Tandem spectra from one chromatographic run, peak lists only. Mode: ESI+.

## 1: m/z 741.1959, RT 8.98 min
| m/z | rel. int. |
|---|---|
| 147.067 | 11 |
| 149.046 | 30 |
| 225.044 | 14 |
| 239.095 | 26 |
| 281.053 | 13 |
| 299.063 | 100 |
| 300.064 | 23 |
| 301.064 | 17 |
| 355.072 | 11 |
| 359.031 | 18 |
| 415.041 | 15 |
| 416.056 | 11 |
| 429.091 | 26 |
| 503.113 | 13 |

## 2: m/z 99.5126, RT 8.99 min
| m/z | rel. int. |
|---|---|
| 78.999 | 13 |
| 83.999 | 11 |
| 88.005 | 77 |
| 89.002 | 10 |
| 97.010 | 100 |
| 98.007 | 37 |

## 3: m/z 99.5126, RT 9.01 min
| m/z | rel. int. |
|---|---|
| 76.936 | 7 |
| 88.005 | 15 |
| 89.001 | 12 |
| 97.010 | 100 |
| 98.006 | 29 |

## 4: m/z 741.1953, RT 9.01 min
| m/z | rel. int. |
|---|---|
| 147.065 | 18 |
| 149.046 | 24 |
| 167.058 | 37 |
| 225.042 | 21 |
| 239.096 | 38 |
| 265.025 | 19 |
| 281.054 | 23 |
| 285.009 | 20 |
| 299.064 | 100 |
| 300.061 | 26 |
| 301.061 | 19 |
| 355.075 | 25 |
| 359.030 | 32 |
| 429.089 | 25 |

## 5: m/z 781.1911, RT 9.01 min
| m/z | rel. int. |
|---|---|
| 207.038 | 14 |
| 225.041 | 17 |
| 267.001 | 14 |
| 285.011 | 19 |
| 299.066 | 24 |
| 355.069 | 15 |
| 356.072 | 16 |
| 361.031 | 15 |
| 373.103 | 16 |
| 429.961 | 13 |
| 693.989 | 46 |
| 694.990 | 18 |
| 736.037 | 20 |
| 781.186 | 100 |

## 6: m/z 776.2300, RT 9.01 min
| m/z | rel. int. |
|---|---|
| 223.067 | 39 |
| 225.044 | 39 |
| 265.019 | 33 |
| 281.048 | 35 |
| 285.016 | 57 |
| 297.089 | 47 |
| 299.063 | 83 |
| 300.064 | 33 |
| 301.056 | 29 |
| 355.070 | 41 |
| 371.102 | 37 |
| 429.094 | 36 |
| 445.114 | 55 |
| 693.986 | 100 |

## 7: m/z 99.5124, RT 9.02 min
| m/z | rel. int. |
|---|---|
| 79.000 | 7 |
| 79.997 | 8 |
| 80.938 | 5 |
| 88.003 | 14 |
| 88.027 | 6 |
| 88.058 | 3 |
| 89.001 | 7 |
| 93.002 | 6 |
| 97.010 | 100 |
| 97.999 | 6 |

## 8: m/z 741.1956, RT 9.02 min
| m/z | rel. int. |
|---|---|
| 149.045 | 33 |
| 167.056 | 34 |
| 221.087 | 14 |
| 225.044 | 15 |
| 239.097 | 25 |
| 267.000 | 13 |
| 281.051 | 20 |
| 299.064 | 100 |
| 300.063 | 26 |
| 355.069 | 17 |
| 359.032 | 28 |
| 415.041 | 25 |
| 416.037 | 15 |
| 503.110 | 18 |

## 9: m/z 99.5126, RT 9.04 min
| m/z | rel. int. |
|---|---|
| 79.003 | 11 |
| 88.009 | 24 |
| 89.000 | 10 |
| 97.009 | 100 |
| 97.132 | 4 |
| 98.004 | 16 |

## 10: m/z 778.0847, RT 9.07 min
| m/z | rel. int. |
|---|---|
| 108.086 | 26 |
| 117.090 | 28 |
| 153.007 | 24 |
| 155.985 | 16 |
| 225.942 | 20 |
| 299.061 | 17 |
| 355.296 | 17 |
| 449.960 | 33 |
| 561.965 | 20 |
| 583.880 | 17 |
| 694.000 | 100 |
| 694.999 | 23 |
| 736.041 | 51 |
| 770.520 | 22 |

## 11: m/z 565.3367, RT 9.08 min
| m/z | rel. int. |
|---|---|
| 97.100 | 12 |
| 108.085 | 10 |
| 175.133 | 10 |
| 227.201 | 10 |
| 233.177 | 9 |
| 236.238 | 9 |
| 247.237 | 12 |
| 264.274 | 41 |
| 265.271 | 17 |
| 282.280 | 9 |
| 310.309 | 15 |
| 548.540 | 10 |
| 563.455 | 14 |
| 565.333 | 100 |

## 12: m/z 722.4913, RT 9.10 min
| m/z | rel. int. |
|---|---|
| 251.048 | 19 |
| 282.268 | 8 |
| 327.079 | 46 |
| 383.133 | 15 |
| 439.201 | 76 |
| 440.211 | 14 |
| 495.270 | 100 |
| 496.271 | 27 |
| 551.339 | 13 |
| 607.389 | 32 |
| 608.404 | 9 |
| 663.459 | 68 |
| 664.461 | 51 |
| 685.454 | 12 |

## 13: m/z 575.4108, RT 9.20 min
| m/z | rel. int. |
|---|---|
| 79.065 | 28 |
| 81.030 | 50 |
| 87.046 | 39 |
| 99.081 | 56 |
| 108.085 | 100 |
| 117.092 | 93 |
| 137.105 | 56 |
| 157.123 | 67 |
| 166.128 | 90 |
| 313.201 | 36 |
| 389.251 | 27 |
| 447.299 | 35 |
| 563.370 | 35 |
| 575.407 | 32 |

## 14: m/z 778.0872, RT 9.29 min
| m/z | rel. int. |
|---|---|
| 87.047 | 9 |
| 108.086 | 17 |
| 117.094 | 24 |
| 147.062 | 9 |
| 225.937 | 19 |
| 233.172 | 9 |
| 243.943 | 11 |
| 463.291 | 11 |
| 541.973 | 13 |
| 693.925 | 15 |
| 693.991 | 100 |
| 694.997 | 27 |
| 736.036 | 39 |
| 778.077 | 14 |

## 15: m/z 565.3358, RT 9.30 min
| m/z | rel. int. |
|---|---|
| 83.084 | 6 |
| 99.083 | 6 |
| 199.984 | 3 |
| 277.144 | 4 |
| 281.301 | 4 |
| 285.248 | 4 |
| 299.302 | 4 |
| 309.326 | 4 |
| 310.316 | 8 |
| 311.310 | 7 |
| 377.188 | 4 |
| 529.502 | 6 |
| 563.467 | 27 |
| 565.335 | 100 |

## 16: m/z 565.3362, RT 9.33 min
| m/z | rel. int. |
|---|---|
| 136.026 | 4 |
| 188.987 | 4 |
| 214.081 | 5 |
| 265.253 | 5 |
| 281.287 | 6 |
| 282.279 | 26 |
| 299.306 | 9 |
| 310.281 | 6 |
| 310.313 | 21 |
| 562.384 | 5 |
| 563.383 | 7 |
| 563.468 | 23 |
| 563.568 | 5 |
| 565.340 | 100 |

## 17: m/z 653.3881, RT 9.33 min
| m/z | rel. int. |
|---|---|
| 87.046 | 5 |
| 95.084 | 6 |
| 149.045 | 5 |
| 191.195 | 5 |
| 246.069 | 8 |
| 258.071 | 5 |
| 333.224 | 5 |
| 337.110 | 8 |
| 607.402 | 11 |
| 616.612 | 7 |
| 636.598 | 6 |
| 650.544 | 6 |
| 651.322 | 7 |
| 653.388 | 100 |

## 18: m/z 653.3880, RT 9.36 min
| m/z | rel. int. |
|---|---|
| 108.090 | 4 |
| 191.064 | 4 |
| 227.086 | 4 |
| 245.101 | 3 |
| 267.039 | 3 |
| 304.164 | 3 |
| 311.295 | 6 |
| 325.143 | 3 |
| 337.099 | 7 |
| 338.122 | 4 |
| 419.190 | 3 |
| 650.437 | 4 |
| 651.309 | 4 |
| 653.388 | 100 |

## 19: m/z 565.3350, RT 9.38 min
| m/z | rel. int. |
|---|---|
| 127.119 | 4 |
| 243.078 | 5 |
| 247.247 | 6 |
| 253.106 | 4 |
| 265.251 | 4 |
| 282.285 | 12 |
| 299.302 | 10 |
| 310.310 | 9 |
| 311.309 | 4 |
| 409.346 | 4 |
| 474.294 | 4 |
| 563.468 | 9 |
| 563.557 | 4 |
| 565.340 | 100 |

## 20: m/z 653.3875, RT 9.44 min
| m/z | rel. int. |
|---|---|
| 95.087 | 5 |
| 135.116 | 3 |
| 173.138 | 4 |
| 214.138 | 4 |
| 227.091 | 5 |
| 243.085 | 5 |
| 264.269 | 6 |
| 310.308 | 4 |
| 311.261 | 4 |
| 337.111 | 4 |
| 632.454 | 3 |
| 633.378 | 4 |
| 635.658 | 4 |
| 653.389 | 100 |

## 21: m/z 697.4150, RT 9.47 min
| m/z | rel. int. |
|---|---|
| 99.043 | 5 |
| 111.080 | 4 |
| 118.095 | 4 |
| 211.035 | 4 |
| 216.097 | 5 |
| 272.123 | 4 |
| 323.221 | 5 |
| 331.258 | 4 |
| 386.298 | 4 |
| 394.723 | 4 |
| 471.368 | 4 |
| 650.476 | 5 |
| 651.409 | 5 |
| 697.418 | 100 |

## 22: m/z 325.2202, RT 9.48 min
| m/z | rel. int. |
|---|---|
| 95.087 | 20 |
| 115.963 | 28 |
| 174.865 | 19 |
| 202.870 | 21 |
| 220.868 | 23 |
| 228.896 | 33 |
| 233.903 | 26 |
| 243.887 | 42 |
| 251.907 | 21 |
| 261.898 | 100 |
| 263.893 | 36 |
| 279.908 | 45 |
| 281.902 | 22 |
| 284.914 | 22 |

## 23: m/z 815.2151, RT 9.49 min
| m/z | rel. int. |
|---|---|
| 149.045 | 16 |
| 167.056 | 13 |
| 221.085 | 13 |
| 225.045 | 21 |
| 239.096 | 27 |
| 281.053 | 15 |
| 285.013 | 14 |
| 299.064 | 37 |
| 300.061 | 17 |
| 355.072 | 100 |
| 356.071 | 27 |
| 357.072 | 13 |
| 415.037 | 12 |
| 503.106 | 13 |

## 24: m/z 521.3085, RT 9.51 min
| m/z | rel. int. |
|---|---|
| 137.058 | 4 |
| 149.050 | 5 |
| 167.065 | 4 |
| 191.005 | 4 |
| 207.035 | 16 |
| 223.064 | 14 |
| 225.060 | 9 |
| 226.043 | 4 |
| 227.016 | 4 |
| 281.053 | 5 |
| 283.034 | 6 |
| 299.064 | 30 |
| 300.061 | 5 |
| 521.312 | 100 |

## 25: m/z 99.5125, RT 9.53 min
| m/z | rel. int. |
|---|---|
| 78.999 | 11 |
| 88.005 | 17 |
| 89.002 | 10 |
| 97.010 | 100 |
| 97.111 | 4 |
| 98.006 | 26 |

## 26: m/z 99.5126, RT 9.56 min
| m/z | rel. int. |
|---|---|
| 78.999 | 24 |
| 83.048 | 15 |
| 88.004 | 47 |
| 97.010 | 100 |
| 98.001 | 14 |

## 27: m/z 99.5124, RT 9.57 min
| m/z | rel. int. |
|---|---|
| 79.002 | 18 |
| 88.005 | 52 |
| 89.002 | 25 |
| 96.877 | 12 |
| 97.010 | 100 |
| 98.008 | 12 |

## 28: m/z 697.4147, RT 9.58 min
| m/z | rel. int. |
|---|---|
| 80.947 | 6 |
| 83.086 | 6 |
| 88.046 | 3 |
| 95.049 | 3 |
| 104.075 | 3 |
| 109.100 | 3 |
| 167.035 | 4 |
| 167.111 | 3 |
| 243.088 | 3 |
| 243.140 | 3 |
| 257.131 | 4 |
| 503.220 | 4 |
| 594.341 | 4 |
| 697.413 | 100 |

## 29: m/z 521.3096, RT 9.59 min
| m/z | rel. int. |
|---|---|
| 111.046 | 6 |
| 147.066 | 6 |
| 149.046 | 9 |
| 167.058 | 12 |
| 207.030 | 17 |
| 223.067 | 18 |
| 225.043 | 15 |
| 226.045 | 7 |
| 227.022 | 8 |
| 299.063 | 22 |
| 300.065 | 7 |
| 301.062 | 7 |
| 415.037 | 8 |
| 521.309 | 100 |

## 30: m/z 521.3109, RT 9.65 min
| m/z | rel. int. |
|---|---|
| 167.054 | 6 |
| 191.000 | 8 |
| 210.014 | 5 |
| 223.064 | 34 |
| 225.044 | 21 |
| 226.046 | 7 |
| 267.003 | 7 |
| 281.054 | 7 |
| 284.033 | 5 |
| 299.062 | 29 |
| 300.059 | 6 |
| 301.062 | 7 |
| 417.039 | 8 |
| 521.311 | 100 |

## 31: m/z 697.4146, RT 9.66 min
| m/z | rel. int. |
|---|---|
| 80.946 | 6 |
| 82.944 | 6 |
| 132.086 | 3 |
| 151.998 | 3 |
| 170.055 | 3 |
| 215.022 | 3 |
| 215.150 | 3 |
| 228.097 | 6 |
| 231.123 | 4 |
| 311.298 | 3 |
| 641.509 | 8 |
| 642.511 | 4 |
| 651.443 | 4 |
| 697.415 | 100 |

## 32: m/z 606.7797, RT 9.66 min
| m/z | rel. int. |
|---|---|
| 87.044 | 62 |
| 99.080 | 44 |
| 108.087 | 57 |
| 115.075 | 31 |
| 117.091 | 100 |
| 137.110 | 22 |
| 157.125 | 24 |
| 175.133 | 22 |
| 181.083 | 20 |
| 247.243 | 15 |
| 265.251 | 14 |
| 603.407 | 29 |
| 603.510 | 37 |
| 604.419 | 27 |

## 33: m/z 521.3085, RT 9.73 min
| m/z | rel. int. |
|---|---|
| 167.058 | 12 |
| 177.973 | 8 |
| 209.009 | 7 |
| 223.063 | 29 |
| 225.041 | 9 |
| 227.022 | 8 |
| 227.046 | 6 |
| 276.851 | 7 |
| 299.063 | 31 |
| 301.057 | 14 |
| 326.956 | 6 |
| 359.038 | 6 |
| 415.042 | 10 |
| 521.309 | 100 |

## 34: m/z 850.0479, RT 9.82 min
| m/z | rel. int. |
|---|---|
| 227.922 | 5 |
| 228.922 | 3 |
| 236.959 | 4 |
| 245.938 | 8 |
| 246.923 | 4 |
| 319.935 | 3 |
| 675.976 | 13 |
| 737.493 | 4 |
| 807.825 | 4 |
| 807.929 | 6 |
| 808.002 | 100 |
| 808.996 | 19 |
| 810.004 | 4 |
| 850.042 | 7 |

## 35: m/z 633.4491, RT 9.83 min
| m/z | rel. int. |
|---|---|
| 81.030 | 49 |
| 99.080 | 39 |
| 108.086 | 100 |
| 117.090 | 74 |
| 137.110 | 49 |
| 149.049 | 78 |
| 157.126 | 56 |
| 166.129 | 37 |
| 175.132 | 53 |
| 195.152 | 42 |
| 233.176 | 38 |
| 273.191 | 45 |
| 447.299 | 58 |
| 505.337 | 42 |

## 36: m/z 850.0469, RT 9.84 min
| m/z | rel. int. |
|---|---|
| 164.957 | 5 |
| 205.927 | 4 |
| 225.932 | 7 |
| 227.928 | 19 |
| 228.911 | 9 |
| 229.921 | 4 |
| 245.935 | 7 |
| 248.921 | 5 |
| 339.942 | 6 |
| 543.962 | 6 |
| 655.979 | 7 |
| 675.974 | 10 |
| 808.003 | 100 |
| 808.999 | 22 |

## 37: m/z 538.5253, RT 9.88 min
| m/z | rel. int. |
|---|---|
| 81.070 | 5 |
| 240.243 | 6 |
| 247.237 | 6 |
| 252.263 | 7 |
| 256.261 | 7 |
| 264.270 | 100 |
| 265.274 | 10 |
| 282.279 | 36 |
| 283.033 | 10 |
| 283.284 | 16 |
| 284.034 | 7 |
| 299.307 | 10 |
| 365.170 | 6 |
| 520.505 | 8 |

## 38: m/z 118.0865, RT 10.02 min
| m/z | rel. int. |
|---|---|
| 75.056 | 4 |
| 76.934 | 14 |
| 83.089 | 3 |
| 94.940 | 7 |
| 100.110 | 4 |
| 118.089 | 100 |

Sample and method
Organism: Homo sapiens
Acquired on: maXis
Preparation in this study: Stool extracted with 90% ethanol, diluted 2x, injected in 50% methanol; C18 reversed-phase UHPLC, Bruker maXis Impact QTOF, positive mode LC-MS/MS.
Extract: 90% ethanol
Clinical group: rotavirus vaccine responder
Material: stool
Treatment: antibiotic use: Never
Cesarean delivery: No
Study: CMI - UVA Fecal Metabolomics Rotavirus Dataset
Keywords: CMI, GNPS, Fecal, Metabolomics
